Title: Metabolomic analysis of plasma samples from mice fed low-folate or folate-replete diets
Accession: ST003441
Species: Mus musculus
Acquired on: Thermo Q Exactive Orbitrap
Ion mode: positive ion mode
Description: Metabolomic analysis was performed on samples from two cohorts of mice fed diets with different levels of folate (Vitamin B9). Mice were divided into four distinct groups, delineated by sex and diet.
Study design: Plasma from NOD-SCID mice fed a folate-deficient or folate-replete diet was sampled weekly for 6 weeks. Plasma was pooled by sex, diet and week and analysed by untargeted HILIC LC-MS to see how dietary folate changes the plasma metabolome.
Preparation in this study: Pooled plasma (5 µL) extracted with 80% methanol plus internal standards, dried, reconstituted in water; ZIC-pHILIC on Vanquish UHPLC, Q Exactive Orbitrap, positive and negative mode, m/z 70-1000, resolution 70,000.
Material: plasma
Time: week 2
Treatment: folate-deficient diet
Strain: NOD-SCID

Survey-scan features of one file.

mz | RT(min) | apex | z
150.121 | 3.47 | 1.5e5 | -
92.732 | 3.47 | 1.2e5 | -
820.583 | 3.47 | 1.1e5 | -
195.076 | 3.49 | 5.0e5 | -
127.039 | 3.49 | 4.9e5 | -
212.087 | 3.49 | 4.4e5 | -
842.735 | 3.49 | 2.7e5 | -
185.092 | 3.51 | 9.3e5 | 1
233.092 | 3.51 | 7.1e5 | 1
160.133 | 3.51 | 6.0e5 | -
156.063 | 3.51 | 1.8e5 | -
140.118 | 3.51 | 1.2e5 | -
84.285 | 3.53 | 9.0e5 | -
902.814 | 3.53 | 1.6e5 | -
242.223 | 3.53 | 1.6e5 | -
233.113 | 3.53 | 1.5e5 | -
336.193 | 3.53 | 1.2e5 | -
183.102 | 3.53 | 1.0e5 | -
815.695 | 3.53 | 9.7e4 | -
285.084 | 3.53 | 9.2e4 | -
100.112 | 3.53 | 9.2e4 | -
286.103 | 3.55 | 3.7e5 | -
141.004 | 3.55 | 2.6e5 | -
172.153 | 3.55 | 1.6e5 | -
209.129 | 3.55 | 1.5e5 | -
90.177 | 3.55 | 1.4e5 | -
787.663 | 3.55 | 1.4e5 | -
211.169 | 3.55 | 1.0e5 | -
636.555 | 3.55 | 1.0e5 | -
182.085 | 3.55 | 9.8e4 | -
89.729 | 3.55 | 9.8e4 | -
764.597 | 3.55 | 9.1e4 | -
97.101 | 3.55 | 8.7e4 | -
154.061 | 3.57 | 8.8e5 | -
112.051 | 3.57 | 2.7e5 | -
840.398 | 3.57 | 1.5e5 | -
141.066 | 3.57 | 1.1e5 | -
87.623 | 3.57 | 9.2e4 | -
130.065 | 3.59 | 4.4e5 | -
875.787 | 3.59 | 1.7e5 | -
371.315 | 3.59 | 1.1e5 | -
226.108 | 3.59 | 9.8e4 | -
766.572 | 3.59 | 9.3e4 | -
85.076 | 3.61 | 7.3e5 | -
120.044 | 3.61 | 2.4e5 | -
113.035 | 3.61 | 1.9e5 | -
85.028 | 3.61 | 1.9e5 | -
109.032 | 3.61 | 1.6e5 | -
205.118 | 3.61 | 1.6e5 | -
181.134 | 3.61 | 1.3e5 | -
148.087 | 3.61 | 8.8e4 | -
166.144 | 3.61 | 8.7e4 | -
113.071 | 3.63 | 2.8e5 | -
151.061 | 3.63 | 2.0e5 | -
212.081 | 3.63 | 1.6e5 | -
87.063 | 3.63 | 1.5e5 | -
174.113 | 3.63 | 1.5e5 | -
213.160 | 3.63 | 1.1e5 | -
121.040 | 3.65 | 6.8e5 | -
142.086 | 3.65 | 4.0e5 | -
240.102 | 3.65 | 3.1e5 | -
232.142 | 3.65 | 1.8e5 | -
156.077 | 3.65 | 1.2e5 | -
297.160 | 3.65 | 1.0e5 | -
367.159 | 3.65 | 9.5e4 | -
89.729 | 3.65 | 8.9e4 | -
98.071 | 3.67 | 4.5e5 | -
389.083 | 3.67 | 1.5e5 | -
277.199 | 3.67 | 1.3e5 | -
99.055 | 3.67 | 1.3e5 | -
81.045 | 3.67 | 1.0e5 | -
102.055 | 3.69 | 3.7e5 | -
135.107 | 3.69 | 3.5e5 | -
377.145 | 3.69 | 2.9e5 | -
267.170 | 3.69 | 1.3e5 | -
127.075 | 3.69 | 1.2e5 | -
889.575 | 3.69 | 1.0e5 | -
433.331 | 3.71 | 4.0e5 | -
160.097 | 3.71 | 2.6e5 | -
209.102 | 3.71 | 1.9e5 | -
204.123 | 3.71 | 1.7e5 | -
281.149 | 3.71 | 1.7e5 | -
98.984 | 3.71 | 1.1e5 | -
236.073 | 3.71 | 1.1e5 | -
359.131 | 3.71 | 1.0e5 | -
90.290 | 3.71 | 9.5e4 | -
313.176 | 3.73 | 3.5e5 | -
843.069 | 3.73 | 1.8e5 | -
87.063 | 3.73 | 1.4e5 | -
98.060 | 3.73 | 1.2e5 | -
144.102 | 3.73 | 1.1e5 | -
118.123 | 3.75 | 3.7e5 | -
85.028 | 3.75 | 1.8e5 | -
212.110 | 3.75 | 1.6e5 | -
856.579 | 3.75 | 9.6e4 | -
124.039 | 3.77 | 7.1e5 | -
151.087 | 3.77 | 1.4e5 | -
241.093 | 3.77 | 1.3e5 | -
619.163 | 3.77 | 1.2e5 | -
287.160 | 3.77 | 1.2e5 | -
